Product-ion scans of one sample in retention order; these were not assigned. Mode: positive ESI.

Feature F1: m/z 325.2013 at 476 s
- 125.1241 15
- 141.9731 15
- 197.1293 12
- 213.0495 13
- 237.1806 13
- 266.2509 14
- 291.2801 7
- 293.2602 8
- 305.2141 12
- 323.1519 10
- 323.2491 9
- 325.1984 100

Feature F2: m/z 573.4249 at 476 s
- 102.8728 9
- 171.0658 11
- 260.0916 13
- 261.0775 12
- 261.1075 16
- 262.0997 16
- 279.1483 14
- 337.0714 15
- 337.1142 15
- 357.2358 8
- 365.1373 43
- 366.1381 13
- 411.3123 8
- 469.3431 8
- 513.4108 8
- 557.3071 10
- 571.4294 17
- 573.4260 100

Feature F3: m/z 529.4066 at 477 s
- 151.1112 9
- 163.0458 7
- 173.1244 11
- 177.0972 6
- 187.1548 6
- 195.0949 7
- 245.1397 7
- 247.1627 7
- 249.1845 9
- 329.2564 8
- 339.2953 7
- 357.2244 6
- 381.1662 6
- 467.3373 7
- 468.3652 7
- 510.3948 10
- 527.4163 7
- 529.4078 100

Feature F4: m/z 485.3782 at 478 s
- 167.1031 2
- 181.1251 2
- 224.1693 2
- 228.1351 2
- 228.1824 3
- 244.1506 3
- 261.0484 3
- 283.2301 3
- 312.2149 2
- 353.0624 3
- 399.2918 3
- 437.3065 2
- 452.3588 3
- 468.3392 3
- 483.2913 2
- 483.3413 4
- 483.4181 2
- 485.3823 100

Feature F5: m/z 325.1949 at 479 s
- 111.0314 8
- 123.1076 3
- 139.1493 7
- 165.0724 8
- 183.1173 8
- 206.1073 10
- 223.2043 8
- 228.1824 10
- 241.2094 11
- 258.0751 3
- 265.2597 6
- 267.2666 7
- 299.8898 7
- 325.1959 100

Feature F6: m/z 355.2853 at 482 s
- 117.0781 7
- 121.0946 11
- 147.0714 8
- 171.1355 7
- 199.1766 7
- 213.1950 13
- 222.0380 7
- 239.2414 7
- 271.2483 8
- 295.1515 6
- 295.2919 6
- 313.2921 7
- 331.2630 14
- 331.2990 24
- 353.2384 10
- 353.2783 18
- 353.2993 17
- 355.2831 100

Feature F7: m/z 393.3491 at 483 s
- 95.0888 89
- 111.1190 80
- 123.1167 76
- 133.1114 55
- 147.1272 44
- 157.1025 70
- 159.1183 100
- 172.1236 52
- 175.1491 42
- 197.1371 49
- 205.1781 42
- 241.1965 79
- 255.1417 48
- 295.2135 49
- 313.2641 57
- 323.2716 54
- 339.3014 50
- 391.3424 48

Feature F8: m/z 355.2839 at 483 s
- 102.0292 39
- 137.0940 31
- 141.1615 21
- 161.1140 27
- 241.1461 33
- 276.8615 32
- 297.2859 26
- 313.2882 38
- 314.0526 28
- 316.2982 26
- 331.3011 100
- 332.2286 25
- 333.2985 24
- 335.3282 33
- 337.2690 42
- 351.2988 22
- 353.2570 21
- 353.3016 44

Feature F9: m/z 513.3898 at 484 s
- 133.1069 21
- 164.1350 24
- 166.0559 19
- 173.1225 20
- 175.0765 22
- 189.1615 56
- 191.1810 69
- 203.1520 37
- 203.1771 100
- 249.1893 21
- 259.2466 20
- 263.2016 48
- 324.1556 22
- 451.3378 20
- 453.3750 56
- 459.2790 21
- 511.3946 68
- 513.3860 90

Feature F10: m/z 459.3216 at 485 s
- 163.1528 2
- 188.1368 2
- 191.1772 1
- 211.1295 2
- 247.1459 2
- 272.1769 2
- 301.2165 1
- 341.2812 2
- 343.3004 2
- 411.3379 3
- 411.3651 2
- 413.3143 2
- 439.3590 6
- 442.3636 1
- 456.3581 2
- 457.3096 6
- 457.3622 18
- 459.3200 100

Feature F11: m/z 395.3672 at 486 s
- 99.0836 49
- 107.0845 44
- 119.0867 42
- 125.1258 65
- 157.0972 49
- 159.1123 100
- 162.1402 37
- 169.0860 50
- 193.1100 36
- 197.1391 60
- 213.1530 62
- 261.2537 42
- 282.2163 40
- 311.2441 63
- 326.2495 35
- 381.3275 35
- 393.2856 52
- 393.3379 47

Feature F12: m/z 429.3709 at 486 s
- 112.1104 24
- 125.1020 22
- 175.1472 23
- 185.1391 24
- 211.1415 25
- 239.1821 24
- 243.0132 25
- 301.2947 22
- 343.1976 28
- 393.3389 23
- 393.4171 25
- 395.3414 25
- 409.3358 23
- 411.3575 32
- 413.2803 23
- 413.3419 24
- 427.2736 22
- 427.3656 100

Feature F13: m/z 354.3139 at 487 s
- 157.0976 27
- 216.9268 56
- 237.2053 64
- 249.1590 45
- 313.2211 31
- 313.2895 100
- 317.1869 35
- 331.2891 91
- 332.2989 24
- 333.2987 41
- 334.3199 38
- 335.9256 22
- 354.3174 37

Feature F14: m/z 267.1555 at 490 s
- 95.0673 50
- 95.0838 66
- 97.0829 47
- 97.1021 98
- 109.1025 100
- 111.0616 46
- 111.1206 44
- 123.1166 50
- 214.1045 51
- 249.1469 55

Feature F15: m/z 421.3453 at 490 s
- 134.9703 18
- 160.0396 20
- 177.1544 14
- 183.1024 18
- 191.1383 24
- 203.1688 17
- 211.0232 22
- 237.0527 16
- 279.2032 21
- 284.0002 20
- 325.2175 14
- 333.2776 18
- 335.2664 14
- 344.9667 22
- 378.2280 14
- 401.3125 17
- 403.3295 21
- 421.3411 100

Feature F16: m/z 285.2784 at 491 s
- 85.0636 11
- 93.0640 9
- 95.0878 12
- 103.0767 20
- 109.0204 9
- 163.1340 7
- 167.1370 12
- 173.1257 11
- 283.1457 5
- 283.1664 7
- 285.2752 100

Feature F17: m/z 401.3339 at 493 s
- 97.0510 23
- 143.0877 16
- 145.0971 18
- 175.1222 33
- 177.1321 24
- 235.1629 16
- 254.2064 15
- 273.2676 17
- 326.2422 22
- 364.3449 18
- 365.3181 15
- 381.3466 25
- 382.3590 15
- 399.1151 18
- 399.2628 34
- 399.2980 58
- 399.3545 29
- 401.3380 100

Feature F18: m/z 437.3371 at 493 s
- 139.0707 55
- 159.0946 51
- 163.1530 72
- 173.1323 57
- 177.1321 53
- 177.1789 100
- 179.1780 53
- 182.1199 54
- 191.1737 70
- 199.1418 54
- 202.1551 57
- 221.1180 64
- 221.1508 51
- 299.2720 66
- 308.2533 52
- 379.2821 67
- 419.2686 53
- 435.3351 97

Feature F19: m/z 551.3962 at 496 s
- 111.0420 12
- 137.1312 12
- 139.1082 8
- 202.1565 16
- 233.0735 9
- 337.1114 10
- 338.1186 13
- 345.3030 14
- 349.1371 9
- 385.8916 11
- 395.1993 10
- 399.3324 10
- 463.3373 15
- 533.4528 11
- 549.1794 9
- 549.3343 35
- 549.3933 23
- 551.3887 100

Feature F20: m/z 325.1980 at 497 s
- 99.0423 10
- 135.1162 9
- 177.1638 13
- 197.1235 3
- 285.2842 9
- 305.2185 8
- 307.1876 6
- 323.2413 11
- 325.1956 100

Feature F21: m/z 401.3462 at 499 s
- 133.1029 20
- 155.1000 18
- 175.1163 25
- 193.1873 19
- 199.1468 20
- 203.1772 13
- 217.1807 14
- 219.1992 16
- 302.2341 14
- 316.2805 14
- 324.2463 13
- 366.2896 13
- 369.8817 25
- 382.3050 24
- 397.3808 21
- 399.2761 59
- 399.3103 100
- 401.3421 63

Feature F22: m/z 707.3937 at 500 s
- 111.0429 6
- 117.0939 26
- 175.1243 13
- 176.1330 7
- 233.1723 12
- 251.1811 9
- 293.0018 6
- 349.2622 7
- 365.1119 55
- 365.1326 47
- 366.1193 9
- 377.1021 7
- 395.0713 8
- 651.3210 6
- 705.3860 7
- 705.4769 16
- 705.5294 8
- 707.3981 100

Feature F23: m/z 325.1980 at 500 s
- 97.1037 13
- 111.0868 14
- 139.1124 4
- 186.1671 8
- 241.1835 16
- 307.3057 12
- 323.2010 14
- 323.3017 11
- 325.2012 100

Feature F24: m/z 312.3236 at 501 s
- 97.0220 6
- 111.0832 5
- 149.0489 12
- 165.0780 6
- 171.0885 4
- 223.2100 5
- 239.2320 3
- 270.2421 5
- 273.1942 4
- 275.2152 4
- 275.2592 6
- 281.1381 2
- 295.1913 5
- 310.0378 2
- 312.3241 100

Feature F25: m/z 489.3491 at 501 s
- 95.0891 7
- 159.0863 5
- 179.1361 6
- 189.0868 7
- 191.1139 4
- 221.2320 5
- 233.1133 49
- 245.0571 7
- 257.0984 5
- 278.1772 7
- 287.1514 5
- 296.8598 5
- 300.2646 5
- 411.3532 5
- 471.3672 7
- 484.5068 5
- 487.3683 20
- 489.3484 100

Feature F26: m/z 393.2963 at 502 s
- 111.1175 2
- 113.1088 2
- 113.1288 5
- 125.1242 2
- 133.1033 2
- 149.0220 51
- 150.0268 8
- 159.1081 2
- 163.1056 2
- 167.0069 2
- 167.0323 19
- 173.1298 3
- 247.2433 4
- 279.1567 4
- 280.1610 6
- 281.1707 4
- 314.2961 2
- 393.2943 100

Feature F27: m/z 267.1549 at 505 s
- 267.0727 8
- 267.0984 16
- 267.1593 100

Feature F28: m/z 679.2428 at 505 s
- 99.0753 4
- 101.0752 3
- 102.0990 4
- 117.0916 6
- 163.0774 4
- 233.1801 4
- 256.1608 7
- 287.1914 5
- 291.1904 3
- 335.1609 4
- 337.1003 37
- 338.0982 11
- 364.9980 3
- 365.0215 5
- 365.1340 100
- 366.1362 18
- 389.2447 4
- 675.4860 4

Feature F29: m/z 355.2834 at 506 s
- 167.1524 88
- 223.1685 66
- 233.2207 60
- 271.0996 57
- 299.2456 37
- 303.2939 55
- 319.2058 100
- 353.2700 63
- 353.3487 61

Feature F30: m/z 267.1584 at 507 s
- 223.2077 83
- 248.1906 88
- 249.1573 100
- 265.0861 52

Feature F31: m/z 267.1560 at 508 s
- 115.1160 7
- 209.1043 10
- 249.1509 14
- 250.1343 4
- 265.1287 5
- 267.1552 100

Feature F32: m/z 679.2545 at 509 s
- 101.0556 3
- 117.0854 4
- 124.0824 4
- 163.0704 4
- 239.1561 3
- 252.0884 4
- 313.2100 4
- 322.7099 5
- 332.1930 3
- 337.1008 57
- 338.1078 11
- 365.1348 100
- 365.9830 3
- 366.0898 7
- 366.1366 23
- 423.3611 4
- 447.2957 4
- 677.3738 3

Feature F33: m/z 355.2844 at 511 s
- 149.1337 100
- 159.1141 76
- 253.1946 74
- 291.2913 89
- 327.1385 37
- 329.1028 21
- 336.2707 49
- 353.2651 81
- 353.3073 47

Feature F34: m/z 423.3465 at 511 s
- 121.0884 53
- 123.1191 72
- 135.0794 94
- 163.0696 54
- 180.9971 83
- 181.1991 74
- 193.1521 70
- 217.1976 60
- 239.1288 58
- 268.1943 54
- 271.1749 53
- 283.2457 58
- 327.2727 100
- 328.2777 58
- 367.1916 89
- 403.3517 55
- 421.2069 65
- 421.3242 79

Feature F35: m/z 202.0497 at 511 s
- 132.0893 25
- 155.9589 100
- 163.9687 74
- 169.0194 25

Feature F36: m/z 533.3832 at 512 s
- 127.0700 7
- 149.0928 6
- 183.1742 11
- 211.1339 7
- 249.1140 6
- 258.2257 6
- 275.1165 5
- 282.2696 7
- 290.2074 8
- 325.2056 6
- 393.2850 5
- 412.8268 6
- 435.3583 5
- 475.3755 6
- 517.3908 9
- 530.2125 5
- 531.3815 8
- 533.3817 100

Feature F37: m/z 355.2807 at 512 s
- 154.1013 4
- 196.1271 6
- 222.0574 7
- 353.2676 7
- 355.2821 100

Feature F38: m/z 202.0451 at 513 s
- 121.0612 11
- 202.0475 100

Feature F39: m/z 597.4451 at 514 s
- 109.0975 6
- 160.1242 4
- 191.1678 6
- 205.1904 4
- 270.2393 5
- 271.1311 7
- 279.2193 4
- 280.2395 6
- 281.2610 5
- 327.2327 4
- 355.2803 5
- 423.2660 4
- 423.3626 100
- 424.3708 22
- 425.3829 6
- 531.3691 4
- 578.4828 4
- 595.4487 7

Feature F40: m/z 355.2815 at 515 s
- 156.1357 8
- 247.1190 6
- 326.6909 3
- 337.2690 5
- 353.0531 6
- 353.2360 10
- 353.3217 8
- 355.2790 100

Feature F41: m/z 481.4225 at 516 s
- 109.1038 48
- 115.0747 48
- 147.0908 47
- 153.0921 49
- 165.1129 40
- 166.1099 46
- 175.1462 40
- 183.1369 44
- 183.1745 100
- 219.1994 53
- 245.2277 83
- 255.2006 54
- 256.0662 65
- 264.2448 49
- 310.2166 42
- 442.3546 43
- 478.4259 43
- 479.3683 61

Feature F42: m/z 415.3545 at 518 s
- 107.0828 11
- 119.0859 17
- 133.1007 14
- 160.0928 11
- 163.1093 13
- 173.0872 14
- 177.1230 17
- 213.1621 12
- 241.1710 12
- 369.3403 13
- 379.3340 11
- 395.3770 12
- 396.3304 18
- 396.3698 22
- 397.3340 23
- 398.3677 12
- 413.3784 14
- 415.3514 100

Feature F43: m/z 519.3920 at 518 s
- 93.0385 45
- 124.0866 45
- 133.0974 29
- 139.0672 30
- 173.0580 26
- 175.1308 28
- 205.1884 29
- 218.1101 31
- 223.1310 47
- 236.1212 48
- 263.0888 28
- 269.2264 32
- 319.2179 71
- 320.2343 29
- 321.2225 29
- 503.4016 37
- 517.3211 48
- 517.3802 100

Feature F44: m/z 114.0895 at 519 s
- 114.0280 18
- 114.0434 14
- 114.0925 100

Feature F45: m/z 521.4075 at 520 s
- 95.0826 4
- 122.0855 6
- 147.1180 3
- 153.0933 4
- 194.0815 3
- 228.1867 3
- 233.1525 5
- 239.1236 4
- 243.1796 5
- 263.1629 3
- 319.1711 3
- 319.2184 24
- 321.2169 3
- 334.1701 4
- 428.4080 6
- 480.3635 3
- 519.2725 6
- 519.4010 100

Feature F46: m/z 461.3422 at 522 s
- 182.1478 23
- 193.1201 24
- 233.2111 18
- 239.1693 17
- 249.1142 19
- 254.1271 24
- 263.2752 16
- 287.2026 15
- 303.2231 100
- 304.2353 33
- 356.2616 19
- 426.3555 16
- 427.3256 24
- 443.3256 18
- 445.3769 41
- 458.3556 17
- 458.4000 26
- 459.3181 33

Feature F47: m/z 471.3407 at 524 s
- 125.1301 10
- 127.8560 12
- 189.1602 11
- 203.1636 12
- 215.0975 22
- 217.1045 12
- 233.0852 11
- 269.7013 10
- 325.2231 13
- 333.2767 13
- 348.3730 10
- 429.3640 11
- 431.3343 11
- 433.3338 11
- 435.4657 16
- 451.4217 11
- 453.4603 12
- 471.3421 100

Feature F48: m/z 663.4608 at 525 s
- 84.0856 7
- 327.0781 26
- 365.1130 8
- 369.2520 9
- 383.0960 14
- 383.1374 16
- 439.2011 29
- 494.4612 7
- 495.1870 10
- 495.2691 47
- 496.2508 9
- 551.3293 27
- 552.3389 11
- 607.3561 14
- 607.4014 8
- 608.3915 12
- 661.4348 10
- 663.4510 100

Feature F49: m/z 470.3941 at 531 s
- 81.0661 4
- 123.0879 5
- 147.1172 4
- 159.1178 6
- 175.1343 4
- 176.1199 4
- 179.1805 4
- 218.1521 5
- 257.1735 5
- 271.1927 5
- 355.2971 6
- 411.3593 9
- 429.2223 4
- 429.2649 5
- 429.2934 5
- 429.3724 100
- 430.3633 21
- 467.3891 4

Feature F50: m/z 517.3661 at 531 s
- 171.1433 20
- 203.1166 30
- 217.0796 42
- 233.1177 100
- 235.0983 34
- 235.1328 37
- 236.1200 30
- 251.0458 26
- 252.1878 32
- 277.1948 37
- 337.0982 22
- 361.1373 31
- 377.3322 30
- 386.1721 25
- 471.3325 23
- 480.3775 23
- 515.3405 35
- 515.4038 61

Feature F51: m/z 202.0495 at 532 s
- 142.0636 7
- 142.2036 4
- 202.0468 100

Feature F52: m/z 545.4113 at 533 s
- 227.2210 9
- 228.0622 9
- 235.1192 6
- 245.0571 5
- 245.1760 6
- 247.8278 10
- 261.0857 9
- 261.1419 72
- 262.0873 7
- 262.1459 28
- 263.1268 7
- 275.0754 6
- 315.3073 6
- 337.1020 22
- 338.1027 8
- 366.1446 6
- 543.4125 6
- 545.4144 100

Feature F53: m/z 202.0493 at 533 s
- 177.9626 14
- 184.1767 7
- 185.1176 10
- 202.0483 100

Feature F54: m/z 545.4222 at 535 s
- 105.0353 14
- 199.1577 14
- 213.1484 11
- 233.0712 10
- 235.0902 13
- 236.1345 10
- 255.2276 16
- 261.1091 13
- 261.1470 100
- 262.1535 12
- 264.1670 15
- 275.1928 10
- 319.2192 12
- 333.2141 10
- 337.1040 43
- 415.2426 14
- 445.2121 10
- 542.4110 12

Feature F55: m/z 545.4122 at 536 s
- 137.0538 7
- 156.1061 8
- 206.1034 7
- 233.0638 10
- 245.0702 6
- 261.1461 74
- 262.1307 14
- 289.1764 9
- 291.2101 11
- 337.1102 16
- 377.2117 7
- 383.3122 8
- 384.3196 7
- 385.3421 6
- 488.3100 9
- 525.4231 11
- 543.3975 7
- 545.4111 100

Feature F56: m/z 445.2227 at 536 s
- 111.1200 28
- 149.0928 17
- 168.1449 21
- 176.1534 21
- 205.1487 18
- 234.0699 20
- 243.1958 15
- 258.9044 23
- 287.2002 38
- 315.0636 31
- 315.0940 25
- 328.3166 27
- 333.1150 42
- 337.1028 15
- 362.2467 21
- 389.1750 31
- 429.3567 17
- 443.3328 100

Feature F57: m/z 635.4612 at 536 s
- 170.1132 14
- 193.0948 13
- 211.0511 11
- 211.0802 27
- 211.1005 23
- 223.1712 12
- 258.1436 14
- 276.1714 12
- 325.1916 22
- 337.1075 18
- 365.1511 13
- 406.3728 13
- 414.3436 21
- 617.4083 15
- 617.4581 44
- 618.4424 22
- 633.4758 17
- 635.4664 100

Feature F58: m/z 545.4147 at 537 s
- 123.1152 18
- 190.1239 12
- 195.1272 14
- 221.1170 13
- 261.1455 100
- 284.1823 15
- 289.1805 16
- 299.2022 15
- 317.2217 14
- 337.0760 13
- 337.1037 45
- 339.1060 13
- 383.3218 15
- 384.3314 25
- 411.3572 15
- 419.2428 12
- 543.4009 23
- 545.4085 75

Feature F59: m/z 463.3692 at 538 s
- 113.0511 24
- 133.0459 35
- 138.0662 32
- 156.0809 22
- 167.0683 20
- 180.0780 21
- 212.1449 26
- 242.2771 19
- 273.1863 26
- 283.1893 28
- 409.3440 20
- 417.3699 39
- 418.3820 33
- 427.3505 35
- 445.3690 60
- 446.3631 21
- 461.4240 25
- 463.3679 100

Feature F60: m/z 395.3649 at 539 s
- 97.0959 10
- 107.0875 13
- 111.1190 11
- 122.1084 12
- 123.1040 10
- 133.1030 35
- 145.1117 10
- 147.1176 12
- 157.0823 12
- 159.1167 19
- 177.1671 12
- 187.1492 11
- 201.1662 11
- 203.0120 10
- 213.1691 11
- 225.1000 13
- 287.2874 12
- 395.3625 100

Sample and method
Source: Homo sapiens
Instrument: maXis
Study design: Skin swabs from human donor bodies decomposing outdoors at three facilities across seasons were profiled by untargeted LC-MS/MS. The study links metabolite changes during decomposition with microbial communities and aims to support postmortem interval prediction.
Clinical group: deceased
Method: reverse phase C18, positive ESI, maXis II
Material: skin swab
Extract: 80% methanol
Treatment: decomposition of donor body outdoors
Dataset: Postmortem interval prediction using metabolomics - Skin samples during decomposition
